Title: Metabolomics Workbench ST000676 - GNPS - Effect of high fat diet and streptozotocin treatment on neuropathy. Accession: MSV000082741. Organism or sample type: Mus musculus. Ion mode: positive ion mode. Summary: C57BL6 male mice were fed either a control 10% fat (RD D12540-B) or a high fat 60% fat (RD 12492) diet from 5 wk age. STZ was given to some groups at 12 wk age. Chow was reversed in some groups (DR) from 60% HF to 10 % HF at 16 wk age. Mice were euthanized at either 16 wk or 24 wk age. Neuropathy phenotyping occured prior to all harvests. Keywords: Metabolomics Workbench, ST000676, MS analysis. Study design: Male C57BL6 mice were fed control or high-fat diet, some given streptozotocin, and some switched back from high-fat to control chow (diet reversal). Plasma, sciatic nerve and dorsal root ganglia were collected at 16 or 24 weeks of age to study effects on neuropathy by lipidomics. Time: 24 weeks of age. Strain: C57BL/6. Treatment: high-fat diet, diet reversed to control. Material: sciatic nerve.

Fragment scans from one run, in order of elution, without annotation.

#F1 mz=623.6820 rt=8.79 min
# Peak m/z|Relative intensity
88.1124|18
536.5776|100
623.6832|51

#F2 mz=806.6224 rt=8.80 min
# Peak m/z|Relative intensity
88.1158|7
102.1280|80
143.1566|7
184.0734|100
507.3980|9
507.4225|5
633.5952|5
705.4643|8
705.5044|19
705.5225|19
747.4996|6
804.0275|9

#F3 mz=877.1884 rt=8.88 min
# Peak m/z|Relative intensity
184.0715|100
185.0774|41
186.0756|41
187.0781|16
340.3954|5
603.5459|5
690.6581|9
691.6282|15
691.6572|40
692.6475|11
692.6766|11
711.6309|7
858.6938|28
859.7182|26
859.7609|6
872.7042|23
873.6885|12
873.7233|23
873.7509|8
874.7357|20
874.7568|6

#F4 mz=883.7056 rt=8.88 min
# Peak m/z|Relative intensity
184.0724|10
711.6320|9
835.6201|13
872.7116|100
873.7167|7
883.7026|24

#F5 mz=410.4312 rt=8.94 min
# Peak m/z|Relative intensity
60.0488|2
132.1360|7
132.1473|2
149.0206|5
150.0251|2
150.0300|4
151.0347|4
282.3165|4
284.3300|5
298.3010|2
310.3413|1
322.3120|8
323.1989|2
328.3440|5
338.3778|16
339.3280|2
354.3644|2
354.3780|3
393.2827|3
393.3023|2
393.3919|3
410.4313|100

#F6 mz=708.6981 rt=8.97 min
# Peak m/z|Relative intensity
59.0623|6
263.2410|1
407.3153|9
409.3324|21
411.3468|14
426.3961|1
435.3428|8
437.3648|3
452.5181|2
495.2686|1
551.3167|2
575.5015|9
603.5334|19
614.6262|1
621.6418|1
632.6321|2
632.6561|1
650.6419|5
663.4360|1
663.4608|3
691.4100|1
708.6962|100

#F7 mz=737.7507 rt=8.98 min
# Peak m/z|Relative intensity
88.1123|4
579.5369|4
594.3707|5
650.6395|6
702.5782|12
720.5209|100
720.6066|4
737.7543|25

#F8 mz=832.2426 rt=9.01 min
# Peak m/z|Relative intensity
147.0662|1
184.0718|2
207.0323|1
221.0831|4
267.0003|1
281.0519|8
341.0202|3
355.0684|23
415.0361|2
429.0888|4
503.1114|3
577.1245|2
647.6053|2
689.6375|2
690.6513|15
691.6542|21
815.2244|1
832.2422|100

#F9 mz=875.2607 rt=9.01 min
# Peak m/z|Relative intensity
124.9998|3
184.0727|100
185.0756|26
186.0768|13
689.6448|25
690.6486|80
875.2689|14

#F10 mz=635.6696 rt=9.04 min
# Peak m/z|Relative intensity
266.2852|41
267.2870|30
285.2938|9
298.3130|9
338.3289|7
352.3605|3
354.4089|3
368.3802|10
369.3944|15
548.5714|4
577.6153|7
617.5739|15
617.6434|100
618.4287|7

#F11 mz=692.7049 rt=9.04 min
# Peak m/z|Relative intensity
59.0630|6
301.1411|21
302.1466|15
413.2695|49
414.2686|78
577.5217|100
634.6346|4
634.6545|9
675.4861|5
692.7013|91

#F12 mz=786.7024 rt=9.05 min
# Peak m/z|Relative intensity
86.0998|1
88.1124|9
184.0720|20
265.2785|1
392.2945|4
395.3582|7
489.3838|1
489.4078|2
508.5822|6
599.5034|1
601.5081|1
601.5368|1
645.6132|1
645.6400|2
699.6034|3
768.6545|4
786.6939|100

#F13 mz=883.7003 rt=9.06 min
# Peak m/z|Relative intensity
184.0729|10
711.6221|5
742.6772|4
778.7156|8
824.6254|3
835.6260|9
872.7085|82
873.7034|4
883.6978|100

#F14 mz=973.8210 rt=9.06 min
# Peak m/z|Relative intensity
184.0740|8
872.7134|100
873.7167|5
886.7292|66
894.6954|3
973.8211|36

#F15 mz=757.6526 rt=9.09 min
# Peak m/z|Relative intensity
59.0629|5
184.0727|1
367.2381|1
478.5331|6
479.5358|15
484.3685|1
573.4927|1
574.4780|1
603.5396|1
603.5506|1
616.5989|1
698.4702|2
699.6176|1
722.6559|1
739.6040|1
739.6708|1
740.5819|1
755.2596|1
757.6483|100

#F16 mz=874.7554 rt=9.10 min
# Peak m/z|Relative intensity
184.0722|67
185.0753|18
186.0768|6
689.6447|100
871.9198|5

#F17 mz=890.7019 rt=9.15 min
# Peak m/z|Relative intensity
184.0727|21
185.0750|5
186.0785|6
573.4835|37
575.5041|43
577.5226|5
599.5024|15
601.5192|44
617.5220|4
705.6576|10
789.6298|5
803.5533|24
832.7142|14
835.6190|5
837.6909|5
837.7423|4
855.7418|100
872.7073|31
872.7526|5
873.7406|16
873.7752|5
886.7271|38

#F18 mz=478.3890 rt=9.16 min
# Peak m/z|Relative intensity
88.1126|100
478.3895|85

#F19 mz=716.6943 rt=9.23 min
# Peak m/z|Relative intensity
59.0626|21
575.5061|1
601.5195|1
680.6260|1
699.5967|5
716.6943|100

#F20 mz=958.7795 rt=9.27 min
# Peak m/z|Relative intensity
301.1407|27
663.4492|8
680.6219|100
900.7444|47
958.7856|56

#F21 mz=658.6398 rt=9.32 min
# Peak m/z|Relative intensity
360.3527|15
640.6299|100
658.6477|86

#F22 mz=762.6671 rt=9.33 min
# Peak m/z|Relative intensity
184.0721|60
185.0766|7
463.3777|18
465.3919|26
467.4093|5
489.3936|26
491.4110|29
493.4328|3
517.4255|9
519.4433|13
521.4606|5
545.4471|4
547.4711|19
573.4923|13
575.5037|38
577.5187|10
601.5150|10
680.6201|100
702.6214|4
745.6393|7
760.2063|3

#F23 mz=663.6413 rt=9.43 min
# Peak m/z|Relative intensity
298.3137|2
348.3293|1
376.3291|2
383.1413|3
385.2172|1
426.4627|1
439.2056|9
495.2666|33
551.3295|28
576.6078|2
606.6591|3
607.3909|35
645.6283|3
645.6785|1
663.6394|100

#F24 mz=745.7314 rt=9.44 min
# Peak m/z|Relative intensity
59.0621|5
184.0743|3
339.2995|3
354.2816|2
354.4079|27
355.4110|21
426.4643|3
466.5432|11
467.5402|15
545.5658|2
603.5372|2
604.5387|28
630.5442|1
685.4226|2
687.6794|11
687.7040|2
710.5192|2
728.5225|2
728.5356|3
728.6638|2
728.6748|2
745.7266|100

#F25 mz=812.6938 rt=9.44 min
# Peak m/z|Relative intensity
135.1161|4
149.1315|7
161.1315|3
163.1474|4
177.1635|4
191.1791|3
197.0804|100
203.1790|4
217.1947|4
231.1007|4
237.1115|9
251.1270|5
263.1276|5
441.3002|4
535.3799|4
599.5552|4
645.4897|4
713.5538|4
763.6033|5
777.6181|12
794.6915|5
795.6320|86

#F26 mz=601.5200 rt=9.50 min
# Peak m/z|Relative intensity
95.0812|1
109.0986|1
149.1303|1
265.2511|2
310.2436|1
384.3152|2
480.5499|21
481.5474|3
583.6212|3
584.4908|1
599.6007|2
601.5208|100

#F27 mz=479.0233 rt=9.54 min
# Peak m/z|Relative intensity
88.1122|100
89.1173|17

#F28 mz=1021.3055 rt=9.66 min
# Peak m/z|Relative intensity
59.0662|1
239.2430|2
262.2502|1
264.2686|7
282.2826|2
383.2792|1
401.2867|2
427.3029|1
538.5182|1
576.5829|3
577.5739|5
602.5674|1
602.5859|6
603.6012|3
605.6202|1
630.6156|2
936.7205|1
961.7004|1
1002.8603|14
1002.9032|7
1003.8796|23
1021.3112|100

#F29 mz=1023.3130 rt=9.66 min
# Peak m/z|Relative intensity
59.0619|2
265.2768|2
480.5259|1
480.5599|2
578.5872|1
596.5873|8
602.6097|1
603.5681|1
604.5950|2
622.5881|1
622.6497|2
623.6451|1
624.6218|1
841.5655|2
1004.8837|9
1004.9119|2
1023.3129|100

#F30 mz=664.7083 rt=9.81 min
# Peak m/z|Relative intensity
59.0636|3
284.2957|8
384.1360|2
439.2001|4
440.2097|5
495.2645|8
496.2680|15
551.3239|3
551.3376|3
552.3334|20
606.6534|67
608.3965|22
611.6461|3
629.5572|4
629.6688|5
646.6153|6
647.5536|4
647.6633|10
664.7074|100
